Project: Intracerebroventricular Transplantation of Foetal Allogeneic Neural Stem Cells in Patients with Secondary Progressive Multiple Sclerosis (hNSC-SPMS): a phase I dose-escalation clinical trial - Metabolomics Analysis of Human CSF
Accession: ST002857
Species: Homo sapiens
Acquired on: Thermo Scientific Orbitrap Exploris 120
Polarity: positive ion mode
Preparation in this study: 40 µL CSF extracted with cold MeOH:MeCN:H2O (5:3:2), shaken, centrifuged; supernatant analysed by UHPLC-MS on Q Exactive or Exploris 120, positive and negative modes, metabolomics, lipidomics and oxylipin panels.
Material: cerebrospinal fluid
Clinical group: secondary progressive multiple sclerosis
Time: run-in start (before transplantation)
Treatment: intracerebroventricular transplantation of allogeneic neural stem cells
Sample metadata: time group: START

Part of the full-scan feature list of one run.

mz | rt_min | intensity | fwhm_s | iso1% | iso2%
282.9104 | 3.92 | 2.6e5 | 6 | - | -
836.1676 | 3.92 | 2.0e5 | 4 | - | -
891.5128 | 3.92 | 3.3e5 | 2 | - | -
891.6458 | 3.92 | 3.2e5 | 4 | - | -
890.4473 | 3.92 | 3.1e5 | 3 | - | -
835.1068 | 3.92 | 1.5e5 | 3 | - | -
891.3795 | 3.92 | 3.3e5 | 3 | 137 | -
955.1207 | 3.92 | 2.6e5 | 4 | - | -
743.0956 | 3.92 | 2.1e5 | 3 | - | -
954.0492 | 3.92 | 1.9e5 | 2 | - | -
836.0443 | 3.92 | 1.6e5 | 4 | - | -
953.7619 | 3.92 | 1.0e5 | 3 | 137 | -
114.5189 | 3.92 | 1.0e5 | 1 | - | -
835.9191 | 3.93 | 3.1e5 | 2 | - | -
786.9243 | 3.93 | 1.4e5 | 3 | - | -
890.1797 | 3.93 | 1.0e5 | 3 | 105 | -
83.0375 | 3.93 | 9.9e4 | 5 | - | -
110.5416 | 3.93 | 9.0e4 | 14 | - | -
891.3135 | 3.93 | 1.5e5 | 3 | - | -
80.0495 | 3.93 | 7.8e4 | 4 | - | -
743.1514 | 3.93 | 7.4e4 | 2 | - | -
836.1065 | 3.94 | 2.5e5 | 2 | - | -
954.1208 | 3.94 | 1.6e5 | 4 | - | -
199.0294 | 3.94 | 1.4e5 | 17 | - | -
669.1750 | 3.94 | 1.2e5 | 6 | - | -
91.0277 | 3.94 | 9.1e4 | 8 | - | -
247.9434 | 3.94 | 6.8e4 | 2 | - | -
955.2626 | 3.94 | 2.4e5 | 4 | - | -
785.9827 | 3.94 | 1.8e5 | 3 | - | -
785.8654 | 3.94 | 1.1e5 | 4 | - | -
104.0084 | 3.94 | 1.1e5 | 2 | - | -
538.1500 | 3.95 | 9.9e4 | 26 | - | -
636.1484 | 3.95 | 6.3e4 | 3 | - | -
954.8325 | 3.96 | 1.0e5 | 3 | - | -
373.1045 | 3.96 | 7.1e4 | 2 | - | -
95.0030 | 3.96 | 7.1e4 | 1 | - | -
247.4678 | 3.96 | 5.8e4 | 2 | - | -
835.7314 | 3.96 | 1.8e5 | 3 | - | -
140.0683 | 3.96 | 1.8e5 | 17 | - | -
501.0869 | 3.96 | 6.9e4 | 10 | - | -
743.3736 | 3.96 | 6.0e4 | 2 | - | -
102.5530 | 3.96 | 4.9e4 | 2 | - | -
131.0350 | 3.97 | 7.9e4 | 2 | - | -
834.9809 | 3.97 | 1.3e5 | 3 | - | -
610.1845 | 3.97 | 6.9e4 | 15 | - | -
129.9790 | 3.97 | 5.8e4 | 3 | - | -
703.2145 | 3.97 | 5.8e4 | 25 | - | -
357.0670 | 3.97 | 5.2e4 | 2 | - | -
955.4067 | 3.97 | 1.5e5 | 1 | - | -
954.9768 | 3.97 | 1.4e5 | 4 | 120 | -
892.0466 | 3.97 | 8.1e4 | 3 | - | -
707.1696 | 3.97 | 7.4e4 | 5 | - | -
249.9573 | 3.97 | 4.2e4 | 3 | - | -
145.0353 | 3.98 | 2.7e5 | 25 | - | -
891.4463 | 3.98 | 1.6e5 | 1 | - | -
94.0033 | 3.98 | 1.0e5 | 12 | - | -
98.0161 | 3.98 | 8.0e4 | 2 | - | -
90.9768 | 3.98 | 7.1e4 | 3 | - | -
890.5142 | 3.98 | 1.7e5 | 1 | - | -
102.0096 | 3.98 | 1.5e5 | 14 | - | -
835.2321 | 3.98 | 1.3e5 | 1 | - | -
890.7806 | 3.98 | 9.0e4 | 2 | - | -
296.5381 | 3.98 | 6.3e4 | 5 | - | -
786.6885 | 3.98 | 6.0e4 | 2 | - | -
955.2638 | 3.99 | 2.6e5 | 3 | - | -
596.1561 | 3.99 | 6.7e4 | 21 | - | -
101.0116 | 3.99 | 5.4e4 | 3 | - | -
537.1665 | 3.99 | 4.1e4 | 18 | - | -
786.7466 | 4.00 | 1.5e5 | 2 | - | -
743.0393 | 4.00 | 8.5e4 | 2 | - | -
93.0042 | 4.00 | 1.9e5 | 16 | - | -
92.5035 | 4.00 | 4.4e4 | 5 | - | -
78.9990 | 4.00 | 4.3e4 | 10 | - | -
836.1068 | 4.01 | 2.0e5 | 1 | - | -
785.8063 | 4.01 | 8.0e4 | 2 | - | -
247.9433 | 4.01 | 4.6e4 | 6 | - | -
174.9567 | 4.01 | 4.1e4 | 10 | - | -
139.0410 | 4.01 | 4.3e4 | 2 | - | -
241.8838 | 4.01 | 4.2e4 | 2 | - | -
891.9131 | 4.01 | 3.9e4 | 4 | - | -
113.5175 | 4.01 | 2.2e5 | 14 | - | -
98.0161 | 4.01 | 4.9e4 | 4 | - | -
234.9566 | 4.01 | 4.8e4 | 8 | - | -
704.2122 | 4.01 | 4.0e4 | 4 | - | -
955.0492 | 4.02 | 7.5e4 | 3 | - | -
104.0083 | 4.02 | 4.5e4 | 2 | - | -
373.0808 | 4.02 | 4.2e4 | 2 | - | -
112.5197 | 4.02 | 2.2e5 | 6 | - | -
75.0998 | 4.02 | 5.5e4 | 13 | - | -
631.1926 | 4.03 | 6.9e4 | 17 | - | -
91.0087 | 4.03 | 5.3e4 | 7 | - | -
102.5530 | 4.04 | 5.5e4 | 6 | - | -
114.5585 | 4.04 | 4.1e4 | 4 | - | -
142.9612 | 4.04 | 5.1e4 | 3 | - | -
82.0223 | 4.05 | 4.6e4 | 10 | - | -
891.5124 | 4.05 | 6.0e4 | 2 | - | -
101.0114 | 4.05 | 4.6e4 | 3 | - | -
119.0295 | 4.06 | 7.7e4 | 5 | - | -
83.0388 | 4.06 | 4.5e4 | 27 | - | -
242.9825 | 4.06 | 4.1e4 | 17 | - | -
343.2480 | 4.06 | 4.0e4 | 20 | - | -
161.9696 | 4.06 | 4.0e4 | 3 | - | -
107.5176 | 4.07 | 4.4e4 | 6 | - | -
315.0930 | 4.07 | 4.2e4 | 4 | - | -
298.2458 | 4.07 | 4.0e4 | 6 | - | -
101.0112 | 4.07 | 3.8e4 | 5 | - | -
221.0346 | 4.08 | 5.6e4 | 12 | - | -
201.9835 | 4.08 | 4.0e4 | 15 | - | -
74.0601 | 4.08 | 3.9e4 | 22 | - | -
191.0012 | 4.09 | 3.8e4 | 6 | - | -
147.9705 | 4.10 | 5.3e4 | 5 | - | -
173.9886 | 4.10 | 6.2e4 | 19 | - | -
94.5469 | 4.10 | 4.3e4 | 4 | - | -
157.9885 | 4.10 | 7.9e4 | 33 | - | -
103.0087 | 4.10 | 7.8e4 | 12 | - | -
197.9925 | 4.10 | 4.4e4 | 31 | - | -
200.9910 | 4.10 | 3.9e4 | 4 | - | -
112.0209 | 4.11 | 4.3e4 | 5 | - | -
120.5257 | 4.11 | 3.9e4 | 4 | - | -
101.0118 | 4.11 | 5.8e4 | 4 | - | -
112.5197 | 4.13 | 1.2e5 | 3 | - | -
116.9621 | 4.15 | 4.6e4 | 39 | - | -
112.5195 | 4.16 | 1.0e5 | 2 | - | -
704.2120 | 4.18 | 4.2e4 | 18 | - | -
200.9911 | 4.18 | 3.9e4 | 3 | - | -
227.9828 | 4.18 | 9.2e4 | 25 | - | -
217.9985 | 4.18 | 4.1e4 | 21 | - | -
200.9909 | 4.21 | 4.3e4 | 2 | - | -
183.9884 | 4.22 | 5.8e4 | 3 | - | -
340.2846 | 4.23 | 4.6e4 | 7 | - | -
78.9990 | 4.24 | 3.9e4 | 6 | - | -
114.0173 | 4.24 | 6.0e4 | 2 | - | -
183.9883 | 4.25 | 4.2e4 | 3 | - | -
155.9933 | 4.31 | 4.0e4 | 3 | - | -
99.0139 | 4.34 | 3.6e5 | 9 | - | -
112.5197 | 4.34 | 7.4e4 | 4 | - | -
100.5105 | 4.36 | 5.0e5 | 1 | - | -
112.5197 | 4.43 | 6.4e4 | 2 | - | -
90.0085 | 4.46 | 1.5e5 | 8 | - | -
102.5529 | 4.46 | 4.0e4 | 11 | - | -
102.5093 | 4.46 | 3.8e4 | 4 | - | -
170.4693 | 4.50 | 4.6e4 | 26 | - | -
99.0139 | 4.51 | 2.8e5 | 4 | - | -
270.9099 | 4.51 | 5.0e4 | 18 | - | -
112.5197 | 4.52 | 5.4e4 | 2 | - | -
112.5198 | 4.54 | 4.9e4 | 6 | - | -
99.0139 | 4.60 | 2.9e5 | 6 | - | -
90.0084 | 4.65 | 1.2e5 | 2 | - | -
110.5219 | 4.65 | 9.9e4 | 4 | - | -
99.0138 | 4.68 | 2.1e5 | 1 | - | -
110.5218 | 4.68 | 7.8e4 | 2 | - | -
90.0085 | 4.70 | 1.2e5 | 3 | - | -
90.0085 | 4.75 | 1.1e5 | 2 | - | -
101.0118 | 4.76 | 4.3e4 | 22 | - | -
112.5196 | 4.76 | 4.2e4 | 2 | - | -
110.5219 | 4.76 | 8.2e4 | 4 | - | -
110.5219 | 4.78 | 6.8e4 | 4 | - | -
90.0085 | 4.78 | 9.6e4 | 2 | - | -
112.5197 | 4.81 | 4.1e4 | 3 | - | -
90.0085 | 4.83 | 9.0e4 | 4 | - | -
110.5219 | 4.87 | 5.6e4 | 5 | - | -
90.0085 | 4.89 | 8.3e4 | 2 | - | -
110.5218 | 4.94 | 5.2e4 | 1 | - | -
90.0085 | 4.98 | 9.1e4 | 4 | - | -
